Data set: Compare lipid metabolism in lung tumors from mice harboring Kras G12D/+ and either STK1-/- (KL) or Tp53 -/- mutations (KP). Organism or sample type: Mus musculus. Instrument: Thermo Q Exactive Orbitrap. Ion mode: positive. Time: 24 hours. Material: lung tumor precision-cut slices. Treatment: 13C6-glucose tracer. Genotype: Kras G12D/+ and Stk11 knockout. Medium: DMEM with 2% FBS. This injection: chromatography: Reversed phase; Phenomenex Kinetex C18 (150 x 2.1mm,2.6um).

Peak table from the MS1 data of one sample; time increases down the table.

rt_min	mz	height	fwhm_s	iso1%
1.49	353.086	6.7e5	7	12
1.51	345.086	6.7e5	9	32
1.54	344.984	7.5e5	10	-
1.61	314.779	1.7e6	9	-
1.61	370.740	1.2e6	8	-
1.61	316.776	9.5e5	10	-
1.61	486.657	6.3e5	9	-
1.62	254.823	2.8e6	9	-
1.63	432.693	2.3e6	9	-
1.63	548.610	1.2e6	9	-
1.64	256.820	4.0e6	10	-
1.64	430.696	2.7e6	9	-
1.64	372.737	2.2e6	9	-
1.64	374.734	1.8e6	9	-
1.64	490.651	1.6e6	9	-
1.64	488.654	1.5e6	9	-
1.64	434.690	1.2e6	8	-
1.64	492.648	1.2e6	8	-
1.64	312.782	1.1e6	10	-
1.64	428.699	1.0e6	9	-
1.64	606.568	9.6e5	8	-
1.64	550.607	8.9e5	9	-
1.64	341.060	8.3e5	25	-
1.64	376.731	7.5e5	9	-
1.64	258.817	2.0e6	10	-
1.64	338.050	1.6e6	27	-
1.64	266.136	1.4e6	9	-
1.64	506.625	9.9e5	10	-
1.64	446.670	9.8e5	10	-
1.64	388.711	8.5e5	15	-
1.64	608.565	7.9e5	8	-
1.64	604.571	7.5e5	8	-
1.64	564.584	7.0e5	12	-
1.64	270.797	6.9e5	19	-
1.65	546.613	1.0e6	8	-
1.65	448.667	8.6e5	11	-
1.65	398.779	7.1e5	14	-
1.65	390.708	6.6e5	15	-
1.65	508.623	6.5e5	10	-
1.66	280.151	2.4e6	8	14
1.66	504.628	9.0e5	11	-
1.66	296.125	8.7e5	6	-
1.66	622.542	6.6e5	9	-
1.67	418.829	1.4e6	15	-
1.67	396.782	1.1e6	12	-
1.67	340.047	6.7e5	25	-
1.68	278.868	1.1e6	16	-
1.68	454.740	7.4e5	10	-
1.68	558.791	6.4e5	12	-
1.68	336.826	6.1e5	13	-
1.69	302.912	1.2e6	17	-
1.69	362.868	9.3e5	14	-
1.69	338.823	7.1e5	11	-
1.69	328.954	6.9e5	21	-
1.69	536.743	6.6e5	11	-
1.69	394.785	6.4e5	11	-
1.70	384.915	2.5e6	19	-
1.70	442.874	2.4e6	17	7
1.70	420.826	1.6e6	16	-
1.70	272.794	1.0e6	20	-
1.70	446.868	7.2e5	18	-
1.70	618.746	6.2e5	12	-
1.70	422.823	8.5e5	12	-
1.70	724.793	6.6e5	12	-
1.71	468.915	2.8e6	20	-
1.71	478.785	9.8e5	14	-
1.71	500.832	9.2e5	16	-
1.72	386.912	1.6e6	19	-
1.72	632.921	1.5e6	18	-
1.72	526.874	1.4e6	16	13
1.72	502.829	1.3e6	15	-
1.72	560.788	1.0e6	14	-
1.72	690.879	9.9e5	16	-
1.72	360.871	8.8e5	17	-
1.72	748.838	7.2e5	12	-
1.73	326.956	1.9e6	24	-
1.73	712.927	1.5e6	17	15
1.73	280.865	1.1e6	15	-
1.73	582.835	9.1e5	16	-
1.73	666.835	8.9e5	16	-
1.73	664.838	8.6e5	12	-
1.73	523.983	7.4e5	21	-
1.73	642.791	7.2e5	12	-
1.73	518.803	6.8e5	14	-
1.74	679.013	3.6e6	25	-
1.74	524.877	1.7e6	16	-
1.74	584.832	1.1e6	15	-
1.74	304.909	7.2e5	20	-
1.75	466.918	4.7e6	19	-
1.75	548.921	2.6e6	19	14
1.75	492.959	2.5e6	24	-
1.75	606.880	1.4e6	16	14
1.75	574.962	1.4e6	24	-
1.75	500.991	1.4e6	26	-
1.75	277.974	1.3e6	20	-
1.75	688.883	1.1e6	16	-
1.75	409.963	7.0e5	17	-
1.75	573.969	6.9e5	21	-
1.76	458.848	1.1e6	19	-
1.76	352.004	9.0e5	32	-
1.76	271.002	8.3e5	32	-
1.77	654.968	3.1e6	21	-
1.77	254.982	1.9e6	33	-
1.77	540.851	8.3e5	16	-
1.77	333.991	7.0e5	20	-
1.77	299.008	6.5e5	27	-
1.77	572.966	5.1e6	23	-
1.77	630.924	2.2e6	19	-
1.77	482.892	1.6e6	19	-
1.77	588.940	1.5e6	20	-
1.77	418.988	1.2e6	29	-
1.77	548.028	1.1e6	25	-
1.77	542.848	8.5e5	15	-
1.77	436.800	7.8e5	19	-
1.77	622.854	6.5e5	16	-
1.78	302.019	5.5e6	26	-
1.78	281.095	5.0e6	23	7
1.78	262.925	2.8e6	22	-
1.78	410.957	2.5e6	24	10
1.78	550.918	1.8e6	18	13
1.78	400.889	1.2e6	17	-
1.78	656.965	1.1e6	19	-
1.78	342.930	8.0e5	21	-
1.78	624.851	7.4e5	15	-
1.78	600.806	6.7e5	11	-
1.78	728.901	6.6e5	16	-
1.78	738.968	6.4e5	20	-
1.79	506.937	2.4e6	20	13
1.79	670.942	9.4e5	18	-
1.79	261.130	8.0e5	23	-
1.79	566.892	7.1e5	18	-
1.79	305.156	6.5e5	23	-
1.80	484.889	1.0e6	20	-
1.80	646.898	9.0e5	15	-
1.80	426.931	9.0e5	20	-
1.80	278.899	6.5e5	20	-
1.81	365.105	3.8e6	17	-
1.81	340.071	1.3e6	25	-
1.81	466.025	9.9e5	28	-
1.81	301.035	9.4e5	21	-
1.81	282.099	8.8e5	20	-
1.81	398.125	8.1e5	17	-
1.81	419.152	6.8e5	17	-
1.82	395.115	2.0e6	16	-
1.82	736.971	1.9e6	21	-
1.82	564.895	1.2e6	17	-
1.82	460.845	1.1e6	18	-
1.82	284.009	7.7e5	20	-
1.82	397.170	7.3e5	16	-
1.82	543.214	6.9e5	19	-
1.82	582.994	6.6e5	27	-
1.83	537.194	3.0e6	20	19
1.83	424.933	2.5e6	21	9
1.83	302.073	1.9e6	18	-
1.83	301.074	1.5e6	22	-
1.83	305.084	9.5e5	20	-
1.83	394.131	9.5e5	17	-
1.83	694.987	9.3e5	24	-
1.83	402.886	7.8e5	18	-
1.84	317.993	1.3e6	19	-
1.84	298.064	2.9e6	23	-
1.84	680.016	6.7e5	23	-
1.85	297.069	3.6e6	23	-
1.85	300.079	1.0e6	24	-
1.86	276.902	1.5e6	19	-
1.86	444.098	9.6e5	17	-
1.86	381.079	9.0e5	18	-
1.86	363.098	8.3e5	15	-
1.86	526.101	8.0e5	15	-
1.87	540.204	2.7e6	21	15
1.87	326.056	1.2e6	27	-
1.88	612.984	1.8e6	24	19
1.89	448.143	6.9e5	17	-
1.89	590.937	6.1e5	19	-
1.90	530.981	3.8e6	25	14
1.90	284.105	1.3e6	24	26
1.90	382.949	6.6e5	22	-
1.91	378.069	1.7e6	18	-
1.91	300.946	1.4e6	27	-
1.91	448.978	5.6e6	27	-
1.94	448.999	8.2e5	28	34
1.98	366.975	3.7e6	29	10
1.98	286.970	1.1e6	30	-
1.98	311.089	1.1e6	34	-
1.98	285.975	9.9e5	27	-
1.98	284.993	9.7e5	30	-
1.98	299.088	8.3e5	32	-
1.98	613.005	7.7e5	25	-
2.01	531.002	1.3e6	28	-
2.01	308.991	6.3e5	31	-
2.02	295.115	6.8e5	34	-
2.03	464.952	6.6e5	26	-
2.04	292.959	1.5e6	28	8
2.04	390.994	9.0e5	30	-
2.04	283.114	6.3e5	32	-
2.05	456.965	7.9e5	25	-
2.06	538.968	6.8e5	23	-
2.11	260.123	6.3e5	24	-
2.13	313.104	6.3e5	32	-
2.21	357.131	6.4e5	34	-
2.49	269.134	9.7e5	30	-
2.56	356.142	7.1e5	26	-
2.57	274.139	2.3e6	30	13
2.58	268.131	5.5e6	30	-
2.63	344.984	7.1e5	81	-
3.79	334.186	9.1e5	54	19
3.82	264.157	1.6e6	29	13
3.90	370.157	8.2e5	20	-
3.90	283.150	7.5e5	26	7
3.93	303.239	7.8e5	31	-
3.95	304.128	9.7e5	21	16
3.96	282.146	5.8e6	25	-
3.97	288.154	6.2e6	22	13
3.98	531.338	2.7e6	17	26
4.02	286.237	9.5e5	21	-
4.03	510.359	2.2e6	20	-
4.04	268.226	1.3e6	22	17
4.14	254.173	8.0e5	14	-
4.17	296.183	9.5e5	14	14
4.23	278.173	7.2e5	8	14
4.27	309.215	7.8e5	8	14
4.28	287.233	7.9e5	8	15
4.28	298.199	6.8e5	13	-
4.29	336.201	1.1e6	17	16
4.31	265.189	2.7e6	7	-
4.32	302.255	8.1e5	7	14
4.34	299.162	1.4e6	7	12
4.36	375.214	1.2e6	7	21
4.37	317.211	1.2e6	7	19
4.37	318.191	1.1e6	14	18
4.37	335.221	1.1e6	8	22
4.38	397.306	6.3e5	10	25
4.42	267.195	6.1e5	17	19
4.45	280.188	5.3e6	6	14
4.45	258.206	1.6e6	9	15
4.45	359.290	1.2e6	6	19
4.51	411.322	2.2e6	7	25
4.51	451.314	1.2e6	7	22
4.54	325.285	8.6e5	7	21
4.54	284.162	6.8e5	7	12
4.56	471.343	1.4e6	6	27
4.56	310.199	9.5e5	9	15
4.61	315.264	1.6e6	6	4
4.61	279.204	6.3e5	5	16
4.62	257.222	6.7e5	6	15
4.63	289.251	7.5e5	107	-
4.64	465.330	3.7e6	6	25
4.64	502.396	8.1e5	5	27
4.64	314.232	6.9e5	7	17
4.64	343.295	6.7e5	8	18
4.67	485.358	2.1e6	6	29
4.68	270.206	1.3e6	6	15
4.68	507.340	8.8e5	8	24
4.69	469.363	7.2e5	7	-
4.71	272.222	6.3e6	5	15
4.71	310.178	8.6e5	5	13
4.75	378.212	2.9e6	6	16
4.77	516.412	1.8e6	4	25
4.79	499.374	7.7e5	6	-
4.79	319.270	7.4e5	7	16
4.80	298.178	1.9e6	7	15
4.80	297.253	8.2e5	6	18
4.81	362.217	2.1e6	13	18
4.81	271.227	2.0e6	14	19
4.86	341.232	7.3e5	7	19
4.88	452.249	1.9e6	12	20
4.89	343.259	1.6e6	6	19
4.90	441.332	1.2e6	7	31
4.90	286.201	6.5e5	6	20
4.91	463.314	1.1e6	5	23
4.92	530.427	2.6e6	5	27
4.92	509.335	7.8e5	5	27
4.92	287.244	6.4e5	78	19
4.94	250.178	3.2e6	8	25
4.94	266.152	7.2e5	8	-
4.96	516.208	3.1e6	8	26
4.96	552.329	9.8e5	8	27
4.96	336.201	6.7e5	8	13
4.97	365.170	9.2e5	5	13
4.98	451.353	7.7e5	5	29
4.99	266.172	8.8e5	9	13
5.00	353.279	6.2e5	5	22
5.01	311.269	3.9e6	5	18
5.01	449.149	1.2e6	5	21
5.01	466.175	9.7e5	5	20
5.01	333.251	6.6e5	5	17
5.02	568.324	6.2e5	6	29
5.04	295.227	1.7e6	15	19
5.04	335.219	1.3e6	9	19
5.04	330.264	9.1e5	6	18
5.04	452.384	7.6e5	5	27
5.05	455.348	2.4e6	8	27
5.05	477.330	1.9e6	5	26
5.05	277.216	8.0e5	10	22
5.05	387.180	7.0e6	5	24
5.05	404.207	1.6e6	5	24
5.05	409.162	1.0e6	5	22
5.06	327.264	8.1e5	5	19
5.06	281.172	6.9e5	5	17
5.07	467.384	1.6e6	6	27
5.07	386.290	1.2e6	6	23
5.07	383.167	1.1e6	5	19
5.07	380.279	7.1e5	52	21
5.08	507.377	8.1e5	6	26
5.08	346.259	6.3e5	6	-
5.12	300.290	1.1e6	8	18
5.12	411.358	8.5e5	5	27
5.12	512.406	7.9e5	5	35
5.12	311.222	6.2e5	15	21
5.13	293.211	1.6e6	7	18
5.14	310.235	2.2e6	6	18
5.17	364.284	9.3e5	37	-
5.17	404.277	7.2e5	16	22
5.19	469.363	3.2e6	5	29
5.19	491.345	2.8e6	5	27
5.20	384.333	1.9e6	5	20
5.20	521.392	1.0e6	5	27
5.21	347.267	2.6e6	5	22
5.21	382.295	2.6e6	17	22
5.21	263.200	2.4e6	6	19
5.21	481.400	2.1e6	5	29
5.21	423.358	1.1e6	13	-
5.21	254.211	8.3e5	5	16
5.21	303.193	8.1e5	5	19
5.22	329.005	1.8e6	21	9
5.22	327.008	1.7e6	21	-
5.22	313.237	1.6e6	7	20
5.22	674.505	6.6e5	9	35
5.23	371.183	6.3e5	5	17
5.26	258.206	3.4e6	5	15
5.26	280.188	1.8e6	5	16
5.26	400.306	5.9e6	7	26
5.26	422.288	3.1e6	8	22
5.26	465.366	8.8e5	5	28
5.26	459.354	6.4e5	8	-
5.27	256.227	1.8e6	9	17
5.27	425.373	1.8e6	5	25
5.30	302.305	1.2e6	6	21
5.32	644.458	7.8e5	10	-
5.33	425.337	7.7e5	8	25
5.36	540.437	6.9e5	7	30
5.37	437.374	1.6e6	10	29
5.37	509.393	7.2e5	6	25
5.40	626.187	9.7e5	5	33
5.40	631.142	6.1e5	5	36
5.40	406.293	1.3e6	31	24
5.40	285.242	1.1e6	20	-
5.40	414.321	7.3e5	7	20
5.42	676.523	6.9e5	6	32
5.43	439.353	2.0e6	6	26
5.43	271.227	1.1e6	21	17
5.46	433.331	1.7e6	5	28
5.47	702.500	7.4e5	7	35
5.48	408.308	1.1e6	24	21
5.52	552.330	1.3e6	6	27
5.53	431.316	1.6e6	5	25
5.55	453.368	2.8e6	6	28
5.55	690.539	7.5e5	5	43
5.56	463.164	1.3e6	5	20
5.57	480.191	7.3e5	5	21
5.59	344.280	2.5e6	4	18
5.59	413.337	1.8e6	5	25
5.60	319.224	3.2e6	4	16
5.60	690.499	1.1e6	6	38
5.61	387.193	6.0e6	5	21
5.61	277.216	1.4e6	10	18
5.61	326.199	9.3e5	5	16
5.61	409.175	6.5e5	4	21
5.62	295.226	1.5e6	10	21
5.62	381.251	1.4e6	4	19
5.63	402.343	9.1e5	3	21
5.64	646.473	1.7e6	6	33
5.64	353.315	7.8e5	5	22
5.65	685.583	1.2e6	5	43
5.65	261.181	6.4e5	5	-
5.66	376.305	1.7e6	7	21
5.66	289.180	9.6e5	12	22
5.67	311.126	1.9e6	7	15
5.67	270.315	2.9e6	7	17
5.67	332.279	2.5e6	7	17
5.67	297.242	2.0e6	10	17
5.67	602.447	1.9e6	6	31
5.67	337.235	8.5e5	9	19
5.67	441.368	6.3e5	12	27
5.68	594.160	4.3e6	5	34
5.68	411.358	1.1e6	5	23
5.69	271.274	2.2e6	9	17
5.71	558.421	1.9e6	6	28
5.73	371.326	7.1e5	8	21
5.74	253.216	2.7e6	8	18
5.74	288.253	1.5e6	8	14
5.74	294.206	8.2e5	5	15
5.74	293.209	3.0e6	6	15
5.74	514.395	2.0e6	6	24
5.74	327.232	1.2e6	7	25
5.74	388.305	1.2e6	6	22
5.74	321.149	6.9e5	6	20
5.78	343.132	6.7e5	5	20
5.79	303.232	3.4e6	7	24
5.80	470.368	1.8e6	6	25
